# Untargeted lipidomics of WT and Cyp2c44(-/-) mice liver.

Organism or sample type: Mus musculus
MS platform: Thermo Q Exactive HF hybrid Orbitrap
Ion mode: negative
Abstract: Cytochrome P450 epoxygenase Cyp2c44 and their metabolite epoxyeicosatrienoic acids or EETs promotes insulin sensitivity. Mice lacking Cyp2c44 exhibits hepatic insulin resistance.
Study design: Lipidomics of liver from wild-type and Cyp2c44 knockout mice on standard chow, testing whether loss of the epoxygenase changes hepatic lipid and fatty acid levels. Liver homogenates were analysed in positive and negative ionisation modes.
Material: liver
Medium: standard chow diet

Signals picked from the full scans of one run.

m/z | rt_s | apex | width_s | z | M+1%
373.239 | 197 | 1.3e5 | 11 | 1 | 23
586.316 | 198 | 1.1e6 | 7 | 1 | 33
643.290 | 198 | 9.2e4 | 8 | 1 | 35
295.229 | 201 | 7.1e5 | 12 | 1 | 19
522.264 | 202 | 4.0e5 | 7 | 1 | 31
562.315 | 202 | 1.8e5 | 6 | - | -
501.323 | 203 | 9.2e4 | 9 | - | -
436.084 | 204 | 8.7e4 | 7 | - | -
453.302 | 205 | 1.1e5 | 7 | 1 | 29
247.171 | 205 | 1.1e5 | 9 | - | -
233.155 | 207 | 8.5e5 | 10 | 1 | 17
544.269 | 209 | 6.5e5 | 8 | 1 | 29
361.240 | 209 | 2.8e5 | 8 | 1 | 26
474.263 | 209 | 1.3e5 | 8 | - | -
417.139 | 209 | 1.0e5 | 9 | 1 | 32
311.170 | 211 | 7.2e5 | 13 | 1 | 19
315.255 | 211 | 4.3e5 | 11 | 1 | 22
586.315 | 211 | 4.0e5 | 8 | 1 | 30
568.268 | 212 | 1.1e6 | 8 | 1 | 31
419.220 | 212 | 1.1e5 | 8 | 1 | 21
283.229 | 212 | 8.8e4 | 20 | - | -
309.175 | 214 | 2.4e5 | 8 | - | -
522.263 | 214 | 2.3e5 | 8 | - | -
339.255 | 215 | 2.9e5 | 11 | 1 | 23
321.221 | 215 | 1.8e5 | 9 | 1 | 21
375.120 | 215 | 8.2e4 | 7 | - | -
562.315 | 217 | 1.1e6 | 12 | 1 | 29
578.289 | 217 | 2.8e5 | 8 | 1 | 33
459.232 | 217 | 2.1e5 | 8 | 1 | 26
360.222 | 217 | 1.5e5 | 8 | 1 | 26
271.065 | 217 | 8.2e4 | 7 | - | -
498.263 | 218 | 8.8e5 | 7 | 1 | 27
475.307 | 218 | 2.4e5 | 9 | 1 | 30
319.229 | 219 | 8.0e5 | 9 | 1 | 21
555.274 | 219 | 2.7e5 | 7 | 1 | 32
475.264 | 219 | 2.1e5 | 10 | 1 | 29
612.954 | 219 | 1.4e5 | 10 | - | -
379.206 | 219 | 1.0e5 | 7 | - | -
303.198 | 219 | 8.4e4 | 9 | - | -
469.297 | 219 | 8.2e4 | 7 | - | -
